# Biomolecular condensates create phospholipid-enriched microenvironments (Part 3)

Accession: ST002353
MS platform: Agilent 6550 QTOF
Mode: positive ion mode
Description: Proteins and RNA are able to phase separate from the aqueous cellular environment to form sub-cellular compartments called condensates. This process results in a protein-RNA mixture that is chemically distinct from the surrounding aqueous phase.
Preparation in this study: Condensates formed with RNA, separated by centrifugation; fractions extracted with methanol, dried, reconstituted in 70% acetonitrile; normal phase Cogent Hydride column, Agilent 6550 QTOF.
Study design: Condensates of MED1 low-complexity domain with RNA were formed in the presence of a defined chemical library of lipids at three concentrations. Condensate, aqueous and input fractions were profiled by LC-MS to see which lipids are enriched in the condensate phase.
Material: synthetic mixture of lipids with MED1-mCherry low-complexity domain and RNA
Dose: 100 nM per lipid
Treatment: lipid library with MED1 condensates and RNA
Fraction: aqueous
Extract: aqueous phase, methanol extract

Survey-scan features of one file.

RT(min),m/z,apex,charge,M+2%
8.70,217.083,1.7e4,-,-
8.70,236.166,1.7e4,-,-
8.70,241.181,1.7e4,-,-
8.70,371.317,1.3e4,-,-
8.70,299.258,1.3e4,-,-
8.70,791.563,1.2e4,2,-
8.70,167.080,1.0e4,-,-
8.70,273.209,9.8e3,-,-
8.70,275.237,9.4e3,-,-
8.70,280.162,8.0e3,-,-
8.70,372.078,7.8e3,-,-
8.71,227.200,2.3e4,-,-
8.71,149.060,1.9e4,-,-
8.71,254.175,1.5e4,-,-
8.71,253.143,1.2e4,-,-
8.71,299.162,9.6e3,-,-
8.71,152.071,9.0e3,-,-
8.71,261.222,8.5e3,-,-
8.73,391.284,1.5e4,-,-
8.73,223.077,1.1e4,-,-
8.73,301.239,9.7e3,-,-
8.73,236.130,9.2e3,-,-
8.73,395.259,6.8e3,-,-
8.74,206.079,2.3e4,-,-
8.74,269.211,1.9e4,-,-
8.74,354.230,1.9e4,-,-
8.74,257.178,1.3e4,-,-
8.74,176.103,1.1e4,-,-
8.74,243.195,1.1e4,-,-
8.74,235.130,1.0e4,-,-
8.74,386.255,8.4e3,-,-
8.74,219.063,8.1e3,-,-
8.74,177.060,7.4e3,-,-
8.76,358.210,3.1e4,1,-
8.76,265.253,1.6e4,-,-
8.76,363.165,1.3e4,-,-
8.76,238.225,1.1e4,-,-
8.76,111.044,9.0e3,-,-
8.76,281.138,8.0e3,-,-
8.76,267.230,7.3e3,-,-
